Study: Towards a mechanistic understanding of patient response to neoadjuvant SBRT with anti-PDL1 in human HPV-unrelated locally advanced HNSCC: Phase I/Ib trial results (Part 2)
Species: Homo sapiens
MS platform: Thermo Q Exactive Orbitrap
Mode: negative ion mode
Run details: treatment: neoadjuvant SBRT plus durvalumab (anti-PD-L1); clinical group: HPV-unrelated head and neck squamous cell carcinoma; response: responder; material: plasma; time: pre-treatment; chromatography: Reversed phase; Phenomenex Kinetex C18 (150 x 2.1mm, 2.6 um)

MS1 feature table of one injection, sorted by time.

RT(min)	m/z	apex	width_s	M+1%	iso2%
1.75	258.171	8.7e4	2	-	-
1.75	248.973	7.5e4	2	-	-
1.75	151.050	7.5e4	2	-	-
1.75	182.008	6.4e4	2	-	-
1.75	294.812	3.7e4	6	-	-
1.75	343.995	3.2e4	7	-	-
1.75	136.039	2.6e4	3	-	-
1.75	167.070	2.5e4	3	-	-
1.75	283.264	2.5e4	3	-	-
1.75	218.982	2.0e4	16	-	-
1.75	138.018	2.0e4	3	-	-
1.75	188.006	1.3e5	1	-	-
1.75	160.039	2.4e4	2	-	-
1.76	164.926	2.0e5	2	-	-
1.76	172.993	1.2e5	4	-	-
1.76	413.164	8.8e4	1	-	-
1.76	166.923	5.3e4	3	-	-
1.76	273.007	4.3e4	1	-	-
1.76	329.122	2.3e4	2	-	-
1.77	192.082	1.7e5	2	-	-
1.77	215.002	1.6e5	1	-	-
1.77	143.107	1.3e5	9	-	-
1.77	331.176	1.1e5	2	-	-
1.77	402.213	7.8e4	1	-	-
1.77	271.155	7.1e4	3	-	-
1.77	148.039	6.9e4	1	-	-
1.77	429.069	5.8e4	3	-	-
1.77	87.018	5.7e4	48	-	-
1.77	160.953	4.2e4	13	-	-
1.77	192.927	2.5e4	12	-	-
1.77	99.044	2.3e4	11	-	-
1.77	315.076	7.9e4	3	-	-
1.77	351.053	6.9e4	3	-	-
1.77	371.041	4.0e4	3	-	-
1.77	379.054	3.8e4	2	-	-
1.77	180.988	3.6e4	1	-	-
1.78	145.049	1.5e5	2	-	-
1.78	511.291	1.3e5	2	-	-
1.78	275.131	1.1e5	3	-	-
1.78	103.074	9.0e4	2	-	-
1.78	389.113	8.8e4	2	-	-
1.78	717.354	7.4e4	1	-	-
1.78	561.223	6.0e4	1	-	-
1.78	71.011	3.3e4	1	-	-
1.78	139.075	3.2e4	5	-	-
1.78	155.107	3.0e4	4	-	-
1.78	107.037	2.2e4	10	-	-
1.78	92.926	1.8e4	9	-	-
1.78	213.113	2.0e5	2	-	-
1.78	331.049	1.9e5	2	-	-
1.78	101.059	1.7e5	6	-	-
1.78	369.174	1.7e5	1	-	-
1.78	313.126	1.5e5	2	-	-
1.78	213.022	1.4e5	2	-	-
1.78	231.416	1.2e5	2	-	-
1.78	464.301	1.1e5	2	-	-
1.78	138.066	1.1e5	4	-	-
1.78	230.833	1.1e5	1	-	-
1.78	549.186	1.0e5	2	-	-
1.78	537.178	9.4e4	2	-	-
1.78	334.047	9.3e4	2	-	-
1.78	150.066	9.3e4	5	-	-
1.78	294.619	9.0e4	1	-	-
1.78	315.085	7.6e4	2	-	-
1.78	277.129	6.7e4	2	-	-
1.78	752.304	6.6e4	1	-	-
1.78	196.842	6.5e4	3	-	-
1.78	195.065	5.4e4	5	-	-
1.78	283.155	5.3e4	2	-	-
1.78	345.104	5.2e4	2	-	-
1.78	221.957	4.4e4	3	-	-
1.78	333.049	4.3e4	2	-	-
1.78	204.944	4.1e4	3	-	-
1.78	321.147	4.0e4	2	-	-
1.78	160.938	3.8e4	47	-	-
1.78	531.175	3.7e4	2	-	-
1.78	177.967	3.6e4	26	-	-
1.78	567.317	2.9e4	2	-	-
1.78	117.018	2.9e4	39	-	-
1.78	615.194	2.7e4	2	-	-
1.79	365.939	6.1e4	3	-	-
1.79	235.973	2.8e4	12	-	-
1.79	248.080	1.8e5	2	28	-
1.79	162.055	1.3e5	1	-	-
1.79	363.942	6.7e4	4	-	-
1.79	179.070	5.1e4	3	-	-
1.79	276.054	5.0e4	5	-	-
1.79	141.091	5.0e4	7	-	-
1.79	113.023	3.0e4	8	-	-
1.79	343.995	2.6e4	3	-	-
1.79	146.922	2.5e4	4	-	-
1.79	124.039	1.4e4	3	-	-
1.80	240.081	1.6e5	6	-	-
1.80	158.977	1.3e5	3	-	-
1.80	300.100	1.2e5	5	-	-
1.80	345.050	1.2e5	8	19	-
1.80	164.926	1.1e5	3	-	-
1.80	144.922	9.3e4	8	-	-
1.80	180.102	7.9e4	1	-	-
1.80	363.060	7.8e4	3	-	-
